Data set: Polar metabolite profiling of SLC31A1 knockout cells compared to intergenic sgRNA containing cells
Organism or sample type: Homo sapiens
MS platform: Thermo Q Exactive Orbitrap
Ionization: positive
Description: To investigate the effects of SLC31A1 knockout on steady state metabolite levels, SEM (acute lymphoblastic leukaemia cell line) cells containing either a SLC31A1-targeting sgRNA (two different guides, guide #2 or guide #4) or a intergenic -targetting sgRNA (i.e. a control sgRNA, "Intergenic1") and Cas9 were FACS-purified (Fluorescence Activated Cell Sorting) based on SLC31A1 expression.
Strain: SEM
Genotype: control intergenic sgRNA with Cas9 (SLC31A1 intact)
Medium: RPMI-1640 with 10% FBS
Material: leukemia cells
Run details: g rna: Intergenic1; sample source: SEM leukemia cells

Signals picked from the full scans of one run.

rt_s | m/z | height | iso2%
102 | 608.392 | 2.6e5 | -
103 | 352.159 | 2.0e6 | -
103 | 376.175 | 1.4e6 | -
103 | 701.555 | 1.3e6 | -
103 | 791.622 | 1.1e6 | -
103 | 530.288 | 1.0e6 | -
103 | 745.592 | 9.9e5 | -
103 | 449.148 | 8.6e5 | -
103 | 824.612 | 8.4e5 | -
103 | 266.183 | 8.0e5 | -
103 | 235.169 | 6.9e5 | -
103 | 315.098 | 5.5e5 | -
103 | 742.571 | 5.3e5 | -
103 | 335.157 | 4.6e5 | -
103 | 314.976 | 4.4e5 | -
103 | 82.951 | 3.9e5 | -
103 | 87.622 | 3.6e5 | -
103 | 81.618 | 3.5e5 | -
103 | 90.177 | 3.3e5 | -
103 | 98.984 | 3.1e5 | -
103 | 76.030 | 2.8e5 | -
104 | 321.242 | 2.2e6 | -
104 | 813.681 | 2.1e6 | -
104 | 149.010 | 2.0e6 | -
104 | 387.192 | 1.6e6 | -
104 | 106.037 | 1.6e6 | -
104 | 406.999 | 1.3e6 | -
104 | 425.010 | 1.1e6 | -
104 | 281.174 | 1.1e6 | -
104 | 446.992 | 9.4e5 | -
104 | 163.068 | 8.4e5 | -
104 | 754.568 | 8.4e5 | -
104 | 438.971 | 7.3e5 | -
104 | 730.572 | 7.2e5 | -
104 | 165.082 | 6.0e5 | -
104 | 719.540 | 5.7e5 | -
104 | 318.130 | 5.7e5 | -
104 | 811.664 | 5.4e5 | -
104 | 842.658 | 4.7e5 | -
104 | 338.269 | 4.2e5 | -
104 | 462.966 | 4.2e5 | -
104 | 163.131 | 4.1e5 | -
104 | 733.589 | 4.1e5 | -
104 | 433.331 | 3.6e5 | -
104 | 572.334 | 3.6e5 | -
104 | 556.302 | 3.2e5 | -
104 | 135.117 | 3.2e5 | -
104 | 392.253 | 3.0e5 | -
104 | 726.538 | 2.9e5 | -
104 | 785.646 | 2.3e5 | -
105 | 720.587 | 1.3e6 | -
105 | 466.175 | 1.1e6 | -
105 | 675.541 | 8.2e5 | -
105 | 215.143 | 7.9e5 | -
105 | 866.037 | 7.6e5 | -
105 | 731.604 | 6.0e5 | -
105 | 378.968 | 6.0e5 | -
105 | 787.662 | 5.9e5 | -
105 | 550.350 | 5.3e5 | -
105 | 359.148 | 4.8e5 | -
105 | 717.589 | 4.7e5 | -
105 | 345.205 | 4.1e5 | -
105 | 451.164 | 3.5e5 | -
105 | 783.604 | 3.4e5 | -
105 | 870.992 | 3.3e5 | -
105 | 83.036 | 2.5e5 | -
105 | 87.846 | 2.4e5 | -
105 | 776.641 | 2.2e5 | -
106 | 303.231 | 2.0e6 | -
106 | 524.371 | 1.4e6 | -
106 | 282.206 | 9.3e5 | -
106 | 275.112 | 9.2e5 | -
106 | 522.355 | 7.2e5 | -
106 | 749.621 | 6.5e5 | -
106 | 148.052 | 5.7e5 | -
106 | 678.504 | 4.9e5 | -
106 | 279.231 | 4.8e5 | -
106 | 689.557 | 4.8e5 | -
106 | 162.076 | 4.7e5 | -
106 | 107.085 | 4.3e5 | -
106 | 78.779 | 3.9e5 | -
106 | 83.049 | 3.5e5 | -
106 | 131.086 | 3.4e5 | -
106 | 219.101 | 3.3e5 | -
106 | 283.190 | 3.3e5 | -
106 | 159.065 | 3.2e5 | -
106 | 810.678 | 3.0e5 | -
107 | 233.153 | 2.2e6 | -
107 | 263.164 | 1.0e6 | -
107 | 815.694 | 7.1e5 | -
107 | 306.125 | 4.8e5 | -
107 | 316.211 | 4.6e5 | -
107 | 388.196 | 4.4e5 | -
107 | 365.135 | 4.1e5 | -
107 | 289.216 | 4.1e5 | -
107 | 163.020 | 4.1e5 | -
107 | 456.982 | 2.9e5 | -
107 | 331.987 | 2.7e5 | -
109 | 284.222 | 1.9e6 | -
109 | 319.226 | 1.6e6 | -
109 | 279.159 | 1.2e6 | -
109 | 101.060 | 1.1e6 | -
109 | 267.195 | 1.1e6 | -
109 | 149.072 | 9.4e5 | -
109 | 295.226 | 8.5e5 | -
109 | 106.013 | 8.2e5 | -
109 | 327.008 | 8.1e5 | -
109 | 329.005 | 8.0e5 | -
109 | 346.164 | 5.8e5 | -
109 | 277.216 | 5.1e5 | -
109 | 314.971 | 4.1e5 | -
109 | 189.164 | 4.0e5 | -
109 | 217.158 | 4.0e5 | -
109 | 297.242 | 3.6e5 | -
109 | 133.101 | 3.4e5 | -
109 | 329.138 | 3.2e5 | -
109 | 703.541 | 3.1e5 | -
109 | 418.185 | 2.9e5 | -
109 | 402.191 | 2.8e5 | -
109 | 293.195 | 2.8e5 | -
109 | 223.096 | 2.6e5 | -
110 | 149.069 | 1.9e6 | -
110 | 218.138 | 1.6e6 | -
110 | 117.091 | 9.5e5 | -
110 | 496.339 | 9.4e5 | -
110 | 247.169 | 7.2e5 | -
110 | 209.117 | 6.8e5 | -
110 | 293.211 | 6.4e5 | -
110 | 237.112 | 6.3e5 | -
110 | 187.148 | 5.9e5 | -
110 | 171.138 | 5.6e5 | -
110 | 309.227 | 4.3e5 | -
110 | 251.164 | 3.5e5 | -
110 | 298.201 | 3.5e5 | -
110 | 702.538 | 3.5e5 | -
110 | 323.221 | 3.2e5 | -
110 | 119.085 | 3.1e5 | -
110 | 179.107 | 2.9e5 | -
110 | 131.107 | 2.6e5 | -
110 | 286.150 | 2.1e5 | -
111 | 261.168 | 8.6e5 | -
111 | 549.978 | 8.1e5 | -
111 | 293.175 | 4.6e5 | -
111 | 211.169 | 4.3e5 | -
111 | 211.180 | 3.6e5 | -
111 | 181.086 | 2.5e5 | -
112 | 191.164 | 9.5e5 | -
112 | 219.174 | 7.1e5 | -
112 | 353.078 | 7.0e5 | -
112 | 192.138 | 6.9e5 | -
112 | 335.221 | 6.4e5 | -
112 | 121.101 | 6.2e5 | -
112 | 278.094 | 5.7e5 | -
112 | 167.107 | 5.0e5 | -
112 | 255.123 | 4.4e5 | -
112 | 285.225 | 4.1e5 | -
112 | 311.221 | 3.8e5 | -
112 | 149.096 | 3.8e5 | -
112 | 291.195 | 3.8e5 | -
112 | 78.174 | 3.4e5 | -
112 | 269.138 | 3.3e5 | -
112 | 139.112 | 3.0e5 | -
112 | 221.154 | 2.8e5 | -
112 | 147.117 | 2.7e5 | -
112 | 280.091 | 2.3e5 | -
113 | 317.210 | 1.3e6 | -
113 | 315.195 | 1.2e6 | -
113 | 299.200 | 9.8e5 | -
113 | 301.216 | 8.6e5 | -
113 | 276.159 | 6.0e5 | -
113 | 249.185 | 5.7e5 | -
113 | 181.122 | 5.3e5 | -
113 | 193.159 | 4.5e5 | -
113 | 266.084 | 4.3e5 | -
113 | 269.211 | 3.9e5 | -
113 | 275.200 | 3.4e5 | -
113 | 237.185 | 3.4e5 | -
113 | 285.185 | 3.4e5 | -
113 | 175.148 | 3.2e5 | -
113 | 177.091 | 2.9e5 | -
113 | 207.138 | 2.9e5 | -
113 | 256.154 | 2.8e5 | -
113 | 125.096 | 2.8e5 | -
113 | 497.343 | 2.6e5 | -
113 | 214.180 | 2.5e5 | -
113 | 168.138 | 2.4e5 | -
114 | 217.107 | 1.1e6 | -
114 | 255.159 | 7.7e5 | -
114 | 258.148 | 7.1e5 | -
114 | 209.153 | 6.7e5 | -
114 | 501.115 | 6.2e5 | -
114 | 333.205 | 4.5e5 | -
114 | 209.060 | 4.4e5 | -
114 | 424.026 | 4.2e5 | -
114 | 321.205 | 3.9e5 | -
114 | 109.101 | 3.7e5 | -
114 | 173.081 | 3.7e5 | -
114 | 195.138 | 3.7e5 | -
114 | 283.165 | 3.6e5 | -
114 | 211.133 | 3.5e5 | -
114 | 251.200 | 3.1e5 | -
114 | 191.179 | 2.9e5 | -
114 | 261.184 | 2.5e5 | -
115 | 251.185 | 1.2e6 | -
115 | 241.170 | 4.9e5 | -
115 | 207.159 | 4.1e5 | -
115 | 246.068 | 3.6e5 | -
115 | 153.091 | 3.2e5 | -
115 | 137.096 | 3.0e5 | -
115 | 141.091 | 2.3e5 | -
117 | 378.987 | 1.6e6 | 22
117 | 163.133 | 1.0e6 | -
117 | 228.123 | 5.6e5 | -
117 | 220.133 | 4.9e5 | -
117 | 118.068 | 4.7e5 | -
117 | 225.196 | 4.0e5 | -
117 | 271.205 | 3.8e5 | -
117 | 91.054 | 3.7e5 | -
117 | 487.099 | 3.7e5 | -
117 | 159.065 | 3.1e5 | -
117 | 321.019 | 3.1e5 | -
117 | 520.333 | 2.9e5 | -
117 | 170.096 | 2.9e5 | -
117 | 254.211 | 2.8e5 | -
117 | 191.143 | 2.7e5 | -
117 | 297.130 | 2.5e5 | -
117 | 352.248 | 2.4e5 | -
117 | 171.102 | 2.2e5 | -
117 | 288.216 | 2.1e5 | -
118 | 392.170 | 7.4e5 | -
118 | 117.055 | 5.0e5 | -
118 | 169.086 | 3.5e5 | -
118 | 303.195 | 3.5e5 | -
118 | 331.154 | 2.8e5 | -
118 | 115.075 | 2.4e5 | -
118 | 159.113 | 2.3e5 | -
119 | 114.037 | 1.2e6 | -
119 | 356.013 | 1.1e6 | -
119 | 123.080 | 7.3e5 | -
119 | 438.169 | 6.9e5 | -
119 | 216.196 | 6.3e5 | -
119 | 352.132 | 6.2e5 | -
119 | 373.061 | 5.6e5 | -
119 | 357.133 | 5.5e5 | -
119 | 84.620 | 4.3e5 | -
119 | 476.306 | 3.9e5 | -
119 | 286.201 | 3.6e5 | -
119 | 139.075 | 3.2e5 | -
119 | 227.164 | 2.8e5 | -
119 | 327.141 | 2.7e5 | -
120 | 357.087 | 1.8e6 | -
120 | 250.063 | 1.5e6 | 33
120 | 170.117 | 1.3e6 | -
120 | 274.201 | 1.1e6 | -
120 | 233.081 | 1.0e6 | -
120 | 270.170 | 4.6e5 | -
120 | 237.169 | 4.3e5 | -
120 | 189.069 | 4.1e5 | -
120 | 307.111 | 3.8e5 | -
120 | 413.188 | 3.5e5 | -
120 | 287.200 | 3.4e5 | -
120 | 189.091 | 2.3e5 | -
121 | 473.083 | 8.2e5 | -
121 | 331.190 | 7.8e5 | -
121 | 137.060 | 7.4e5 | -
121 | 155.107 | 5.0e5 | -
121 | 229.199 | 4.6e5 | -
121 | 73.065 | 3.1e5 | -
121 | 165.091 | 2.8e5 | -
121 | 369.351 | 2.7e5 | -
121 | 177.127 | 2.3e5 | -
121 | 267.097 | 2.2e5 | -
122 | 242.175 | 6.6e5 | -
122 | 432.280 | 6.0e5 | -
122 | 183.102 | 5.9e5 | -
122 | 181.170 | 3.6e5 | -
122 | 207.149 | 2.5e5 | -
122 | 225.148 | 2.4e5 | -
122 | 230.117 | 2.3e5 | -
124 | 198.185 | 7.2e5 | -
124 | 276.107 | 5.5e5 | -
124 | 375.143 | 4.5e5 | -
124 | 190.129 | 2.3e5 | -
124 | 254.087 | 2.2e5 | -
125 | 388.253 | 8.8e5 | -
125 | 184.052 | 7.1e5 | -
125 | 210.040 | 3.3e5 | -
125 | 170.045 | 3.2e5 | -
125 | 297.184 | 3.2e5 | -
125 | 181.159 | 3.0e5 | -
125 | 180.102 | 3.0e5 | -
125 | 266.222 | 2.5e5 | -
125 | 399.173 | 2.2e5 | -
126 | 193.143 | 6.9e5 | -
126 | 309.126 | 6.4e5 | -
126 | 180.175 | 6.0e5 | -
126 | 343.295 | 3.8e5 | -
126 | 341.138 | 3.6e5 | -
126 | 266.173 | 3.5e5 | -
126 | 228.159 | 3.4e5 | -
126 | 208.169 | 3.3e5 | -
126 | 413.021 | 2.8e5 | -
126 | 491.039 | 2.7e5 | -
126 | 122.096 | 2.3e5 | -
127 | 344.227 | 1.1e6 | -
127 | 138.055 | 9.0e5 | -
127 | 395.995 | 4.6e5 | -
127 | 327.201 | 4.3e5 | -
127 | 163.148 | 3.5e5 | -
127 | 499.099 | 2.2e5 | -
128 | 236.047 | 1.3e6 | 35
128 | 165.031 | 8.6e5 | -
128 | 330.124 | 3.4e5 | -
129 | 135.102 | 1.3e6 | -
129 | 251.175 | 1.0e6 | -
129 | 226.071 | 9.4e5 | -
129 | 172.043 | 5.2e5 | -
129 | 297.108 | 4.0e5 | -
129 | 213.076 | 2.5e5 | -
129 | 156.138 | 2.1e5 | -
130 | 283.175 | 1.1e6 | -
130 | 85.076 | 1.0e6 | -
130 | 101.071 | 6.9e5 | -
130 | 190.119 | 4.5e5 | -
130 | 110.071 | 4.1e5 | -
130 | 122.071 | 4.0e5 | -
130 | 125.082 | 4.0e5 | -
130 | 136.087 | 3.7e5 | -
130 | 233.124 | 3.7e5 | -
130 | 126.066 | 3.6e5 | -
130 | 198.040 | 2.7e5 | -
130 | 138.066 | 2.7e5 | -
130 | 199.083 | 2.6e5 | -
130 | 207.124 | 2.6e5 | -
130 | 443.197 | 2.4e5 | -
130 | 165.113 | 2.3e5 | -
132 | 212.164 | 1.8e6 | -
132 | 300.201 | 1.1e6 | -
132 | 299.076 | 7.8e5 | -
132 | 230.175 | 5.9e5 | -
132 | 310.249 | 4.4e5 | -
132 | 389.188 | 3.6e5 | -
132 | 169.072 | 3.3e5 | -
132 | 208.133 | 2.5e5 | -
132 | 221.044 | 2.3e5 | -
133 | 183.076 | 8.4e5 | -
133 | 212.055 | 7.7e5 | -
133 | 516.008 | 7.0e5 | 40
133 | 241.034 | 5.1e5 | -
133 | 171.065 | 3.9e5 | -
133 | 139.123 | 2.5e5 | -
133 | 156.081 | 2.5e5 | -
134 | 151.087 | 1.6e6 | -
134 | 427.095 | 1.4e6 | -
134 | 174.149 | 1.3e6 | -
134 | 451.062 | 5.4e5 | -
134 | 196.097 | 4.8e5 | -
134 | 263.102 | 4.4e5 | -
134 | 237.160 | 3.0e5 | -
134 | 274.151 | 2.9e5 | -
134 | 228.050 | 2.9e5 | -
134 | 312.994 | 2.8e5 | -
134 | 253.104 | 2.6e5 | -
134 | 230.140 | 2.4e5 | -
134 | 143.107 | 2.1e5 | -
134 | 198.112 | 2.1e5 | -
134 | 347.185 | 2.1e5 | -
135 | 227.103 | 1.9e6 | -
135 | 178.123 | 1.4e6 | -
135 | 155.082 | 1.4e6 | -
135 | 256.175 | 8.7e5 | -
135 | 198.149 | 7.8e5 | -
135 | 336.064 | 7.3e5 | -
135 | 313.967 | 7.0e5 | -
135 | 256.081 | 6.8e5 | -
135 | 267.170 | 5.2e5 | -
135 | 357.162 | 4.7e5 | -
135 | 325.136 | 4.6e5 | -
135 | 262.151 | 4.4e5 | -
135 | 130.086 | 4.2e5 | -
135 | 204.021 | 4.0e5 | -
135 | 305.156 | 3.8e5 | -
135 | 164.082 | 3.7e5 | -
135 | 387.173 | 3.6e5 | -
135 | 284.133 | 3.5e5 | -
135 | 355.147 | 3.3e5 | -
135 | 369.162 | 3.3e5 | -
135 | 346.183 | 3.1e5 | -
135 | 145.072 | 2.9e5 | -
135 | 200.145 | 2.8e5 | -
135 | 126.091 | 2.8e5 | -
135 | 216.123 | 2.7e5 | -
135 | 186.113 | 2.6e5 | -
135 | 485.083 | 2.5e5 | -
135 | 136.076 | 2.4e5 | -
135 | 162.076 | 2.4e5 | -
135 | 225.123 | 2.3e5 | -
135 | 206.124 | 2.3e5 | -
135 | 271.115 | 2.3e5 | -
135 | 326.243 | 2.2e5 | -
